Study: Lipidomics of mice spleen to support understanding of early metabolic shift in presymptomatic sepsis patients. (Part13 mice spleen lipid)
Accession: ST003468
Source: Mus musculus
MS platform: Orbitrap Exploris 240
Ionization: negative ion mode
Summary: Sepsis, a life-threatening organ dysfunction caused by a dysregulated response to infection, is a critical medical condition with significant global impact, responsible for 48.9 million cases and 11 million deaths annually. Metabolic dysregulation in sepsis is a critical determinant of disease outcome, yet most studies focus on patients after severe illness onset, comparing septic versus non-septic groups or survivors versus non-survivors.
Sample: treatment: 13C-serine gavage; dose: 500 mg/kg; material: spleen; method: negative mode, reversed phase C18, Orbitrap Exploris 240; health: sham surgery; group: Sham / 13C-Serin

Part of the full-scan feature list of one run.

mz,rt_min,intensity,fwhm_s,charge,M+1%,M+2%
207.837,15.17,1.6e5,7,-,-,-
1443.932,15.18,2.0e5,4,1,94,-
261.892,15.18,1.8e5,7,-,-,-
219.845,15.20,2.2e5,7,-,-,-
1469.946,15.23,6.9e5,4,1,83,-
225.025,15.25,4.8e5,3,-,-,-
239.060,15.26,1.1e6,4,-,-,-
313.078,15.26,7.1e5,4,1,24,13
224.027,15.26,6.2e5,3,1,8,7
297.047,15.26,4.8e5,3,-,-,-
1025.162,15.26,2.7e5,5,1,92,88
240.058,15.26,1.6e5,4,-,-,-
1473.979,15.29,4.5e5,5,1,91,-
219.845,15.37,1.7e5,7,-,-,-
1423.964,15.42,4.3e5,5,1,90,42
239.060,15.43,7.6e5,4,-,-,-
313.078,15.43,4.9e5,4,1,22,14
224.027,15.43,4.0e5,3,1,8,-
297.047,15.43,3.4e5,4,-,-,-
225.025,15.43,3.1e5,4,-,-,-
1472.271,15.44,1.5e5,37,1,78,-
1471.962,15.45,4.8e5,5,1,85,-
1475.995,15.48,6.2e5,5,1,89,44
1470.273,15.48,1.5e5,30,1,117,-
219.845,15.53,1.8e5,7,-,-,-
261.892,15.53,1.6e5,7,-,-,-
224.027,15.59,2.2e5,3,-,-,-
297.047,15.59,1.9e5,4,-,-,-
225.025,15.59,1.7e5,3,-,-,-
1425.980,15.64,1.8e5,7,1,82,41
1451.995,15.66,7.2e5,5,1,85,43
1473.978,15.66,2.0e5,5,1,91,-
1478.011,15.70,3.8e5,5,1,88,45
223.028,15.73,1.0e6,4,-,-,-
223.028,15.88,6.8e5,5,-,-,-
223.028,16.00,4.2e5,5,-,-,-
1053.885,16.53,1.5e5,4,1,82,36
207.837,16.86,1.6e5,114,-,-,-
219.845,16.89,1.9e5,90,-,-,-
502.138,18.91,1.6e5,239,-,-,-
261.892,19.10,2.1e5,281,-,-,-
263.889,19.21,1.6e5,282,-,-,-
231.932,19.38,2.0e5,243,-,-,-
265.951,20.37,2.1e5,188,-,-,-
333.938,20.45,2.3e5,166,-,-,-
401.925,20.79,1.7e5,124,-,-,-
238.932,20.82,3.1e5,227,-,-,-
367.906,20.89,2.2e5,147,-,-,-
435.894,20.94,1.5e5,75,-,-,-
306.919,20.95,3.6e5,203,-,-,-
510.881,20.97,2.8e5,97,-,-,-
578.869,20.98,3.1e5,33,-,-,-
442.894,20.98,2.6e5,107,-,-,-
374.906,20.98,2.4e5,131,-,-,-
714.843,20.98,2.3e5,6,-,-,-
646.856,20.98,2.2e5,55,-,-,-
782.830,20.98,1.8e5,8,-,-,-
215.868,21.00,2.3e5,7,-,-,-
235.926,21.01,1.0e6,9,-,-,-
249.978,21.01,5.6e5,26,-,-,-
439.888,21.01,4.1e5,6,-,-,-
371.901,21.01,4.1e5,9,-,-,-
643.850,21.01,2.7e5,6,-,-,-
507.876,21.01,2.5e5,7,-,-,-
363.942,21.01,2.3e5,9,-,-,-
343.995,21.01,2.2e5,17,-,-,-
575.863,21.01,2.1e5,7,-,-,-
711.837,21.01,2.1e5,7,-,-,-
838.853,21.01,1.7e5,5,1,32,-
202.079,21.02,1.0e6,9,-,-,-
724.872,21.02,6.1e5,7,1,15,-
430.928,21.02,4.5e5,7,1,21,15
860.847,21.02,3.5e5,5,-,-,-
634.890,21.02,3.3e5,7,1,20,18
928.834,21.02,2.8e5,5,-,-,-
400.909,21.02,1.8e5,7,-,-,-
452.922,21.03,1.4e6,7,1,8,3
384.935,21.03,1.3e6,8,1,8,-
588.897,21.03,1.3e6,6,1,10,4
520.910,21.03,1.2e6,7,1,9,5
656.884,21.03,7.7e5,6,1,11,6
650.867,21.03,5.8e5,7,1,13,-
536.884,21.03,4.9e5,6,-,-,-
604.871,21.03,4.7e5,5,-,-,-
792.860,21.03,4.4e5,6,1,14,-
672.858,21.03,4.3e5,5,-,-,-
740.846,21.03,4.3e5,5,-,-,-
566.903,21.03,4.1e5,7,1,29,18
808.833,21.03,3.9e5,5,-,-,-
468.896,21.03,3.4e5,6,-,-,-
203.087,21.03,3.3e5,7,-,-,-
498.915,21.03,3.2e5,7,1,26,-
770.865,21.03,2.2e5,6,1,37,-
802.816,21.03,2.2e5,6,1,31,-
876.821,21.03,2.1e5,5,-,-,-
364.937,21.03,1.9e5,8,-,-,-
734.828,21.03,1.8e5,7,-,-,-
666.841,21.03,1.8e5,8,-,-,-
990.803,21.03,1.8e5,4,-,-,-
362.940,21.04,1.2e6,9,-,-,-
226.966,21.04,9.1e5,10,1,13,16
294.953,21.04,7.6e5,9,1,16,16
378.918,21.04,6.3e5,12,-,-,-
582.880,21.04,5.7e5,7,1,15,-
514.893,21.04,4.9e5,9,1,14,-
718.854,21.04,4.5e5,6,1,19,18
786.841,21.04,3.7e5,5,1,22,-
702.877,21.04,2.8e5,6,-,-,-
854.829,21.04,2.7e5,6,1,21,-
922.816,21.04,2.0e5,6,1,34,-
944.809,21.04,1.9e5,5,-,-,-
870.803,21.04,1.5e5,6,1,51,-
446.905,21.05,4.0e5,10,-,-,-
332.922,21.05,1.5e5,8,-,-,-
254.917,21.06,1.9e5,8,-,-,-
598.854,21.06,1.7e5,9,-,-,-
310.931,21.07,4.3e5,17,-,-,-
322.904,21.08,1.6e5,7,-,-,-
644.850,21.09,1.7e5,13,-,-,-
420.841,21.14,1.8e5,5,-,-,-
239.949,21.15,4.3e5,3,-,-,-
576.863,21.17,1.9e5,16,-,-,-
508.876,21.21,2.5e5,20,-,-,-
638.833,21.25,1.8e5,21,-,-,-
225.897,21.30,1.1e6,3,-,-,-
239.949,21.30,1.0e6,3,-,-,-
352.853,21.30,9.2e5,2,-,-,-
231.932,21.30,5.0e5,3,-,-,-
205.988,21.30,4.9e5,3,-,-,-
227.894,21.30,3.6e5,3,-,-,-
241.946,21.30,3.1e5,3,-,-,-
361.889,21.30,2.0e5,3,-,-,-
304.869,21.30,2.0e5,5,-,-,-
233.931,21.30,1.6e5,5,-,-,-
352.854,21.51,2.0e5,3,-,-,-
500.784,21.65,2.0e5,3,-,-,-
235.926,21.66,1.1e6,3,1,7,-
225.897,21.66,9.2e5,3,-,-,-
249.978,21.66,9.2e5,2,1,7,-
239.949,21.66,6.2e5,3,-,-,-
352.853,21.66,3.2e5,2,-,-,-
227.894,21.66,3.1e5,3,-,-,-
231.932,21.66,2.9e5,3,-,-,-
241.946,21.66,2.3e5,3,-,-,-
205.988,21.66,1.9e5,2,-,-,-
352.853,21.74,1.2e6,3,-,-,-
235.926,21.74,1.1e6,3,-,-,-
239.949,21.74,5.3e5,3,-,-,-
205.988,21.74,2.8e5,3,-,-,-
304.870,21.74,2.5e5,6,-,-,-
262.858,21.74,2.0e5,5,-,-,-
361.889,21.74,1.8e5,3,-,-,-
241.946,21.74,1.6e5,3,-,-,-
